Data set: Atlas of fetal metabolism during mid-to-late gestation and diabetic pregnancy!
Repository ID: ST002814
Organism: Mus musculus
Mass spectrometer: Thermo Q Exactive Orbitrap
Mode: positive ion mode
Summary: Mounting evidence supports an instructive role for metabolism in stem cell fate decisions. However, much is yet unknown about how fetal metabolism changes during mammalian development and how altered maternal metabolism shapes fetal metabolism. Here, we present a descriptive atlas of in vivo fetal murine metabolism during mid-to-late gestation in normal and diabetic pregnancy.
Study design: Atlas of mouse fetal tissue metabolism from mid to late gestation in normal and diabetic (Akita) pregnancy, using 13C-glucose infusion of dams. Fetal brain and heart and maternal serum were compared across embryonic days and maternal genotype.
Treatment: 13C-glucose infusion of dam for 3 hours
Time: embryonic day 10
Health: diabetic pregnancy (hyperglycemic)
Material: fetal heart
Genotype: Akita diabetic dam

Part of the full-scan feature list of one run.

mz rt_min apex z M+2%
126.0280 7.36 6.1e4 - -
126.0405 7.36 4.9e4 - -
279.0382 7.36 3.4e4 - -
199.1688 7.36 3.1e4 - -
114.0662 7.41 2.1e5 - -
559.1565 7.41 2.1e5 1 -
147.0509 7.41 1.4e5 - -
735.0970 7.41 1.0e5 - -
126.0359 7.41 8.2e4 - -
148.0421 7.41 7.4e4 - -
90.0652 7.41 6.9e4 - -
206.0476 7.41 6.4e4 - -
860.1106 7.41 5.9e4 - -
232.0910 7.41 4.7e4 - -
272.0787 7.41 4.6e4 - -
110.0148 7.41 4.4e4 - -
272.0900 7.41 3.9e4 - -
542.0666 7.41 3.7e4 - -
147.1226 7.46 2.8e5 1 -
351.0791 7.46 2.1e5 - -
485.0696 7.46 2.0e5 - -
129.0657 7.46 1.9e5 - -
610.0834 7.46 1.9e5 - -
147.0671 7.46 1.3e5 - -
147.0996 7.46 1.2e5 - -
353.0855 7.46 1.1e5 - -
258.0749 7.46 1.0e5 - -
789.1273 7.46 1.0e5 - -
130.0335 7.46 1.0e5 - -
522.1192 7.46 8.6e4 - -
352.0827 7.46 8.4e4 - -
136.0612 7.46 8.1e4 - -
130.0548 7.46 6.9e4 - -
90.0572 7.46 6.7e4 - -
669.1298 7.46 6.3e4 - -
237.0367 7.46 5.5e4 - -
189.1228 7.46 5.4e4 - -
217.1289 7.46 4.5e4 - -
133.0431 7.46 4.0e4 - -
225.1225 7.46 2.8e4 - -
322.1164 7.46 2.6e4 - -
101.0712 7.51 1.8e5 - -
92.0168 7.51 1.6e5 - -
152.0929 7.51 1.5e5 - -
171.0759 7.51 1.5e5 - -
123.0552 7.51 1.1e5 - -
469.0745 7.51 7.6e4 - -
360.0549 7.51 6.4e4 - -
87.0556 7.51 5.1e4 - -
73.7900 7.51 4.6e4 - -
111.0265 7.51 4.0e4 - -
311.1224 7.51 4.0e4 - -
757.0785 7.51 3.8e4 - -
598.0974 7.51 3.8e4 - -
914.1403 7.51 3.4e4 - -
296.1154 7.51 2.8e4 - -
385.2067 7.51 2.7e4 - -
219.0458 7.51 2.4e4 - -
146.0811 7.51 2.4e4 - -
168.0687 7.51 2.1e4 - -
147.0882 7.56 1.5e5 - -
147.0622 7.56 1.2e5 - -
152.0469 7.56 1.0e5 - -
147.0897 7.56 6.9e4 - -
116.0342 7.56 5.5e4 - -
382.0368 7.56 5.5e4 - -
323.1435 7.56 4.6e4 - -
131.0468 7.56 4.2e4 - -
245.1125 7.56 4.0e4 - -
109.9963 7.56 3.6e4 - -
426.0458 7.56 3.2e4 - -
302.1450 7.56 3.0e4 - -
321.1137 7.62 2.2e5 - -
148.0599 7.62 2.1e5 - -
190.1180 7.62 1.3e5 - -
473.1181 7.62 1.3e5 1 -
219.0394 7.62 1.1e5 - -
212.0860 7.62 9.5e4 - -
156.0970 7.62 9.0e4 - -
231.1333 7.62 8.5e4 - -
147.1023 7.62 7.7e4 - -
204.1337 7.62 6.9e4 - -
185.0318 7.62 5.6e4 - -
244.1648 7.62 5.0e4 - -
367.1490 7.62 4.6e4 - -
190.0494 7.62 4.2e4 - -
136.5892 7.62 3.2e4 - -
219.0969 7.67 1.8e5 1 -
167.0334 7.67 1.3e5 - -
146.1650 7.67 1.1e5 - -
220.0808 7.67 8.7e4 - -
272.1706 7.67 8.5e4 - -
191.0908 7.67 6.8e4 - -
344.1473 7.67 5.9e4 - -
156.1280 7.67 4.4e4 - -
212.0718 7.67 4.2e4 - -
171.0164 7.67 3.8e4 - -
156.1018 7.67 3.6e4 - -
112.0505 7.67 1.7e4 - -
278.1238 7.72 3.0e5 1 -
330.0717 7.72 2.4e5 - -
365.1042 7.72 1.2e5 - -
157.0737 7.72 1.1e5 - -
173.0801 7.72 5.6e4 - -
183.0398 7.72 3.9e4 - -
157.0494 7.72 3.9e4 - -
142.0861 7.72 2.8e4 - -
295.1126 7.72 2.5e4 - -
192.1589 7.78 3.3e5 - -
315.1573 7.78 3.2e5 1 -
190.0704 7.78 3.2e5 - -
294.0938 7.78 2.8e5 - -
265.0228 7.78 2.0e5 - -
361.1815 7.78 1.5e5 - -
204.1225 7.78 1.4e5 - -
212.0839 7.78 1.3e5 - -
293.0914 7.78 1.2e5 - -
309.1282 7.78 1.1e5 - -
301.1418 7.78 1.0e5 - -
132.1015 7.78 1.0e5 - -
233.0761 7.78 8.4e4 - -
657.2724 7.78 7.8e4 - -
201.0516 7.78 7.4e4 - -
519.1772 7.78 6.7e4 - -
192.0862 7.78 4.7e4 - -
531.1347 7.78 4.5e4 - -
273.0741 7.78 4.5e4 - -
150.0581 7.78 4.3e4 - -
208.1175 7.78 4.3e4 - -
184.0532 7.82 2.9e5 - -
360.1490 7.82 2.6e5 1 -
491.1555 7.82 2.0e5 1 -
98.9833 7.82 1.0e5 - -
148.1078 7.82 8.2e4 - -
352.1003 7.82 7.6e4 - -
291.0838 7.82 6.9e4 - -
87.0444 7.82 6.6e4 - -
263.0865 7.82 4.7e4 - -
493.1203 7.82 4.6e4 - -
198.0520 7.82 4.1e4 - -
117.0658 7.82 3.7e4 - -
157.0967 7.82 2.9e4 - -
399.1279 7.88 2.5e5 - -
359.1469 7.88 2.0e5 - -
629.2510 7.88 1.6e5 - -
109.0600 7.88 1.1e5 - -
331.0684 7.88 1.1e5 - -
309.0866 7.88 9.4e4 - -
471.1392 7.88 9.0e4 - -
263.0489 7.88 8.3e4 - -
86.0604 7.88 7.8e4 - -
86.0960 7.88 7.0e4 - -
513.1376 7.88 6.0e4 - -
477.1591 7.88 6.0e4 - -
123.0402 7.88 4.5e4 - -
340.0269 7.88 3.5e4 - -
380.1904 7.88 3.2e4 - -
299.3045 7.88 3.0e4 - -
174.1124 7.88 2.9e4 - -
207.1586 7.88 2.8e4 - -
339.1416 7.93 2.9e5 - -
124.9994 7.93 2.0e5 - -
353.1071 7.93 1.8e5 1 -
112.0870 7.93 6.6e4 - -
103.0585 7.93 4.7e4 - -
377.1490 7.93 4.5e4 - -
422.2037 7.93 3.6e4 - -
155.1062 7.93 3.5e4 - -
237.1954 7.93 3.0e4 - -
304.2472 7.93 2.9e4 - -
389.1202 7.99 2.7e5 - -
203.1136 7.99 2.7e5 - -
367.1626 7.99 1.9e5 1 -
222.0285 7.99 1.8e5 - -
184.2742 7.99 1.1e5 - -
367.0630 7.99 9.1e4 - -
355.1136 7.99 8.1e4 - -
473.1366 7.99 7.6e4 - -
501.1123 7.99 7.5e4 - -
578.2251 7.99 7.2e4 - -
339.1067 7.99 6.8e4 - -
146.9800 7.99 5.6e4 - -
356.0310 7.99 5.3e4 - -
104.0618 7.99 4.3e4 - -
78.0465 7.99 3.8e4 - -
150.0598 7.99 2.8e4 - -
401.2466 7.99 2.5e4 - -
104.1064 7.99 2.2e4 - -
175.1076 8.04 2.0e5 - -
297.5873 8.04 1.6e5 - -
318.0468 8.04 1.5e5 - -
284.0317 8.04 6.1e4 - -
336.1391 8.04 6.0e4 - -
417.1416 8.04 5.6e4 - -
112.9998 8.04 4.9e4 - -
154.0439 8.04 4.8e4 - -
378.0136 8.04 4.5e4 - -
71.0728 8.04 3.6e4 - -
212.0758 8.04 3.4e4 - -
345.1409 8.04 3.4e4 - -
330.1687 8.04 3.3e4 - -
432.2363 8.04 3.1e4 - -
151.0963 8.04 2.7e4 - -
184.1058 8.09 3.0e5 - -
184.0391 8.09 2.9e5 - -
367.1244 8.09 1.4e5 - -
137.0544 8.09 8.6e4 - -
285.1183 8.09 7.6e4 - -
162.0985 8.09 6.1e4 - -
351.1086 8.09 5.7e4 - -
384.1135 8.09 4.9e4 - -
113.0711 8.09 2.1e4 - -
159.0760 8.14 2.3e5 - -
373.1627 8.14 2.0e5 1 -
168.0433 8.14 1.8e5 - -
428.1777 8.14 1.4e5 1 -
158.0444 8.14 1.2e5 - -
198.0841 8.14 7.1e4 - -
401.1501 8.14 6.7e4 - -
381.1019 8.14 6.1e4 - -
218.1492 8.14 5.8e4 - -
184.0328 8.14 5.5e4 - -
423.1815 8.14 5.5e4 - -
200.0313 8.14 5.1e4 - -
156.1281 8.14 4.4e4 - -
358.1210 8.14 4.3e4 - -
116.0343 8.14 3.9e4 - -
159.0647 8.14 3.7e4 - -
329.1477 8.14 3.2e4 - -
246.0788 8.14 2.8e4 - -
403.1563 8.14 2.7e4 - -
196.0799 8.14 2.6e4 - -
404.1598 8.14 2.6e4 - -
98.0602 8.14 2.5e4 - -
141.0543 8.14 2.4e4 - -
156.0493 8.14 2.2e4 - -
95.0607 8.14 1.8e4 - -
246.1554 8.20 8.8e4 - -
162.0529 8.20 6.0e4 - -
456.1995 8.20 5.7e4 - -
88.0397 8.20 5.6e4 - -
156.0696 8.20 5.4e4 - -
249.0531 8.20 5.1e4 - -
402.1532 8.20 4.4e4 - -
156.1019 8.20 2.9e4 - -
323.1009 8.20 2.9e4 - -
335.0627 8.20 2.5e4 - -
248.1599 8.20 2.2e4 - -
168.0762 8.20 1.7e4 - -
141.0907 8.20 1.7e4 - -
156.0553 8.25 8.6e4 - -
288.0364 8.25 7.9e4 - -
158.0807 8.25 6.3e4 - -
198.0365 8.25 5.9e4 - -
378.0680 8.25 4.4e4 - -
184.0931 8.25 4.1e4 - -
302.0626 8.25 4.0e4 - -
308.0631 8.25 2.6e4 - -
271.1030 8.25 2.3e4 - -
145.0493 8.25 1.8e4 - -
235.1683 8.25 1.5e4 - -
224.1277 8.25 1.2e4 - -
489.1132 8.30 1.3e5 1 -
195.0025 8.30 1.1e5 - -
298.1003 8.30 6.3e4 - -
406.1265 8.30 5.9e4 - -
238.0916 8.30 5.8e4 - -
282.1175 8.30 4.7e4 - -
560.0774 8.30 3.3e4 - -
310.0181 8.30 3.2e4 - -
212.1111 8.30 3.1e4 - -
198.0127 8.30 3.1e4 - -
381.0781 8.30 2.7e4 - -
161.0917 8.30 2.4e4 - -
193.0942 8.30 2.4e4 - -
306.0576 8.30 2.4e4 - -
191.1102 8.30 2.1e4 - -
188.0548 8.30 1.6e4 - -
332.1842 8.30 1.5e4 - -
280.1615 8.30 1.4e4 - -
306.0745 8.36 1.4e5 1 -
260.0870 8.36 1.4e5 1 -
365.1043 8.36 1.2e5 1 14
310.1122 8.36 1.0e5 - -
176.0307 8.36 9.8e4 - -
156.0401 8.36 6.1e4 - -
431.0715 8.36 5.9e4 - -
164.0551 8.36 5.4e4 - -
316.1323 8.36 5.3e4 - -
288.0641 8.36 5.0e4 - -
312.1191 8.36 4.6e4 - -
311.1156 8.36 4.5e4 - -
190.0468 8.36 4.2e4 - -
212.0518 8.36 4.2e4 - -
212.1390 8.36 3.8e4 - -
313.1226 8.36 2.8e4 - -
328.0551 8.36 2.2e4 - -
255.0081 8.36 2.1e4 - -
190.0107 8.36 1.8e4 - -
262.0378 8.36 1.7e4 - -
468.2423 8.36 1.7e4 - -
225.0501 8.36 1.3e4 - -
189.1481 8.36 1.0e4 - -
205.0815 8.42 1.7e5 1 -
188.1753 8.42 1.3e5 1 -
182.0445 8.42 8.6e4 - -
241.0306 8.42 3.6e4 - -
504.3222 8.42 3.4e4 - -
288.2887 8.42 2.6e4 - -
226.0916 8.42 2.6e4 - -
339.0691 8.42 2.4e4 - -
256.2626 8.42 2.4e4 - -
325.1119 8.42 1.7e4 - -
298.2732 8.42 1.7e4 - -
231.0470 8.42 1.4e4 - -
404.2056 8.42 1.2e4 - -
99.0555 8.42 1.1e4 - -
145.0968 8.42 1.1e4 - -
231.0970 8.47 3.5e5 1 -
172.0713 8.47 3.5e5 1 -
212.1302 8.47 1.5e5 - -
212.0862 8.47 1.4e5 - -
325.0421 8.47 1.4e5 1 15
395.1080 8.47 6.3e4 - -
290.0194 8.47 4.7e4 - -
383.1584 8.47 4.3e4 - -
343.1224 8.47 4.1e4 - -
342.0685 8.47 3.9e4 - -
442.1839 8.47 3.1e4 - -
256.0937 8.47 3.0e4 - -
347.0239 8.47 2.1e4 - -
310.0962 8.47 1.6e4 - -
210.0604 8.47 1.3e4 - -
284.1330 8.47 1.2e4 - -
167.1063 8.47 1.1e4 - -
423.1295 8.52 2.1e5 1 -
192.0321 8.52 1.9e5 1 -
234.0244 8.52 1.8e5 - -
423.0774 8.52 1.7e5 - -
611.0970 8.52 1.1e5 1 -
380.1221 8.52 1.1e5 - -
191.0658 8.52 9.6e4 - -
216.0139 8.52 6.8e4 - -
198.0395 8.52 6.4e4 - -
630.0694 8.52 6.2e4 1 42
613.1038 8.52 6.1e4 - -
819.1219 8.52 5.6e4 - -
445.0596 8.52 5.6e4 - -
260.0524 8.52 5.0e4 - -
631.1336 8.52 4.5e4 - -
616.1141 8.52 3.9e4 1 -
195.0423 8.52 3.5e4 - -
213.0397 8.52 3.3e4 - -
234.1077 8.52 2.4e4 - -
636.0889 8.52 2.2e4 - -
633.0795 8.52 2.1e4 - -
176.0914 8.52 2.1e4 - -
237.9955 8.52 2.0e4 - -
262.1280 8.52 2.0e4 - -
652.0508 8.52 1.9e4 - -
249.9981 8.52 1.9e4 - -
138.0547 8.52 1.8e4 - -
117.0699 8.52 1.7e4 - -
174.0393 8.52 1.5e4 - -
338.3406 8.52 1.2e4 - -
146.0267 8.52 1.1e4 - -
212.0840 8.58 1.7e5 - -
625.1136 8.58 1.7e5 1 29
610.0935 8.58 1.3e5 - -
614.1072 8.58 1.2e5 1 -
263.0072 8.58 6.5e4 - -
171.0049 8.58 5.9e4 - -
152.0551 8.58 5.6e4 - -
182.0657 8.58 5.1e4 - -
628.1235 8.58 4.6e4 1 48
185.0553 8.58 4.6e4 - -
615.1524 8.58 4.5e4 - -
188.0314 8.58 4.1e4 - -
174.0150 8.58 3.4e4 - -
324.1278 8.58 2.6e4 - -
342.2011 8.58 2.5e4 - -
212.1200 8.58 2.3e4 - -
180.0864 8.58 2.3e4 - -
165.1131 8.58 2.1e4 - -
187.0199 8.58 1.9e4 - -
143.1064 8.58 1.8e4 - -
228.2316 8.58 1.7e4 - -
225.1225 8.58 1.1e4 - -
104.0592 8.58 1.1e4 - -
284.9889 8.58 1.1e4 - -
235.0918 8.63 1.5e5 1 -
280.0338 8.63 5.0e4 - -
382.1992 8.63 4.5e4 - -
382.1331 8.63 4.4e4 - -
428.0354 8.63 4.1e4 - -
272.0871 8.63 3.5e4 - -
515.1462 8.63 2.2e4 - -
191.0414 8.63 2.2e4 - -
183.1489 8.63 1.9e4 - -
144.1016 8.63 1.8e4 - -
